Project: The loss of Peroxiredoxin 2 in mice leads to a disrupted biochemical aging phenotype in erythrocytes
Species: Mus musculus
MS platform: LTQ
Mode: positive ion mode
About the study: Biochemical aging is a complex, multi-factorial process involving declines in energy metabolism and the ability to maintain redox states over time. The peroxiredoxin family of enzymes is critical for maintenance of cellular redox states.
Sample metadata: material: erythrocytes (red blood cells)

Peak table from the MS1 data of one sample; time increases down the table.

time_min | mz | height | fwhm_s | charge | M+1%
5.95 | 473.4 | 1.8e4 | 5 | - | -
5.95 | 314.1 | 1.7e4 | 2 | - | -
5.95 | 767.7 | 1.6e4 | 2 | - | -
5.95 | 844.6 | 1.6e4 | 2 | - | -
5.95 | 586.1 | 1.5e4 | 3 | - | -
5.95 | 799.4 | 1.5e4 | 2 | - | -
5.95 | 739.5 | 1.2e4 | 2 | - | -
5.96 | 233.1 | 2.7e4 | 3 | - | -
5.96 | 194.3 | 2.6e4 | 5 | - | -
5.96 | 791.1 | 2.3e4 | 6 | - | -
5.96 | 492.3 | 1.5e4 | 2 | - | -
5.96 | 483.4 | 1.2e4 | 2 | - | -
5.96 | 383.4 | 5.2e4 | 3 | - | -
5.96 | 834.6 | 5.1e4 | 3 | - | -
5.96 | 846.2 | 3.1e4 | 5 | - | -
5.96 | 295.5 | 2.4e4 | 2 | - | -
5.96 | 179.1 | 2.1e4 | 4 | - | -
5.96 | 633.4 | 2.0e4 | 8 | - | -
5.96 | 656.4 | 1.3e4 | 2 | - | -
5.97 | 835.0 | 6.6e4 | 3 | - | -
5.97 | 833.1 | 4.6e4 | 11 | - | -
5.97 | 662.5 | 3.8e4 | 3 | - | -
5.97 | 782.4 | 3.5e4 | 6 | - | -
5.97 | 776.7 | 2.3e4 | 3 | - | -
5.97 | 612.2 | 2.2e4 | 3 | - | -
5.97 | 525.6 | 1.8e4 | 5 | - | -
5.97 | 517.1 | 1.6e4 | 3 | - | -
5.97 | 869.5 | 1.4e4 | 7 | - | -
5.97 | 661.7 | 9.7e3 | 3 | - | -
5.98 | 310.3 | 3.7e4 | 3 | - | -
5.98 | 480.3 | 3.0e4 | 2 | - | -
5.98 | 862.5 | 2.7e4 | 3 | - | -
5.98 | 760.7 | 1.6e4 | 3 | - | -
5.98 | 598.1 | 1.5e4 | 5 | - | -
5.98 | 956.1 | 1.4e4 | 3 | - | -
5.99 | 524.0 | 5.9e4 | 8 | 1 | 39
5.99 | 496.6 | 5.9e4 | 3 | - | -
5.99 | 854.5 | 5.1e4 | 4 | - | -
5.99 | 773.7 | 4.9e4 | 3 | - | -
5.99 | 756.6 | 4.7e4 | 2 | - | -
5.99 | 955.4 | 4.6e4 | 3 | - | -
5.99 | 857.2 | 4.5e4 | 8 | 1 | 87
5.99 | 666.3 | 3.3e4 | 3 | - | -
5.99 | 460.0 | 3.0e4 | 6 | - | -
5.99 | 840.4 | 2.6e4 | 3 | - | -
5.99 | 686.1 | 2.5e4 | 3 | - | -
5.99 | 890.9 | 6.3e4 | 3 | - | -
5.99 | 651.6 | 3.0e4 | 5 | - | -
5.99 | 604.7 | 2.0e4 | 6 | - | -
5.99 | 914.9 | 1.8e4 | 3 | - | -
6.00 | 887.7 | 3.6e4 | 6 | - | -
6.00 | 893.6 | 2.5e4 | 3 | - | -
6.00 | 913.5 | 1.4e4 | 4 | - | -
6.00 | 889.4 | 1.1e4 | 5 | - | -
6.01 | 651.1 | 5.6e4 | 5 | - | -
6.01 | 774.8 | 3.3e4 | 5 | - | -
6.01 | 876.9 | 3.2e4 | 4 | - | -
6.01 | 758.7 | 3.1e4 | 9 | - | -
6.01 | 638.6 | 1.5e4 | 3 | - | -
6.01 | 836.6 | 3.4e4 | 4 | - | -
6.01 | 714.3 | 3.1e4 | 2 | - | -
6.01 | 856.4 | 2.6e4 | 2 | - | -
6.01 | 863.9 | 2.0e4 | 4 | - | -
6.02 | 624.6 | 7.2e4 | 3 | 1 | 50
6.02 | 596.3 | 5.8e4 | 5 | - | -
6.02 | 874.8 | 5.7e4 | 4 | - | -
6.02 | 429.5 | 4.5e4 | 2 | - | -
6.02 | 494.3 | 3.9e4 | 9 | - | -
6.02 | 904.1 | 3.6e4 | 4 | - | -
6.02 | 897.3 | 2.9e4 | 5 | - | -
6.02 | 776.0 | 2.8e4 | 2 | - | -
6.02 | 784.5 | 2.5e4 | 2 | - | -
6.02 | 918.6 | 2.4e4 | 3 | - | -
6.02 | 162.1 | 1.9e4 | 2 | - | -
6.02 | 859.5 | 1.9e4 | 9 | - | -
6.02 | 706.6 | 1.7e4 | 2 | - | -
6.03 | 873.0 | 5.6e4 | 4 | - | -
6.03 | 798.4 | 5.1e4 | 3 | - | -
6.03 | 529.2 | 4.1e4 | 7 | - | -
6.03 | 490.3 | 2.6e4 | 3 | - | -
6.03 | 552.7 | 1.1e4 | 4 | - | -
6.03 | 440.1 | 7.2e4 | 13 | - | -
6.03 | 517.4 | 5.0e4 | 3 | - | -
6.03 | 611.3 | 3.6e4 | 4 | - | -
6.03 | 526.2 | 3.1e4 | 3 | - | -
6.03 | 518.4 | 3.0e4 | 7 | - | -
6.03 | 794.2 | 2.5e4 | 4 | - | -
6.03 | 770.3 | 1.8e4 | 3 | - | -
6.03 | 481.2 | 1.8e4 | 3 | - | -
6.03 | 480.0 | 1.4e4 | 4 | - | -
6.04 | 364.5 | 6.2e4 | 4 | - | -
6.04 | 766.8 | 2.6e4 | 3 | - | -
6.04 | 759.2 | 2.1e4 | 2 | - | -
6.04 | 864.6 | 1.8e4 | 4 | - | -
6.05 | 724.7 | 2.4e4 | 2 | - | -
6.05 | 660.7 | 1.7e4 | 3 | - | -
6.05 | 143.2 | 1.6e4 | 6 | - | -
6.05 | 333.3 | 1.5e4 | 4 | - | -
6.05 | 618.6 | 1.4e4 | 4 | - | -
6.05 | 544.0 | 1.3e4 | 5 | - | -
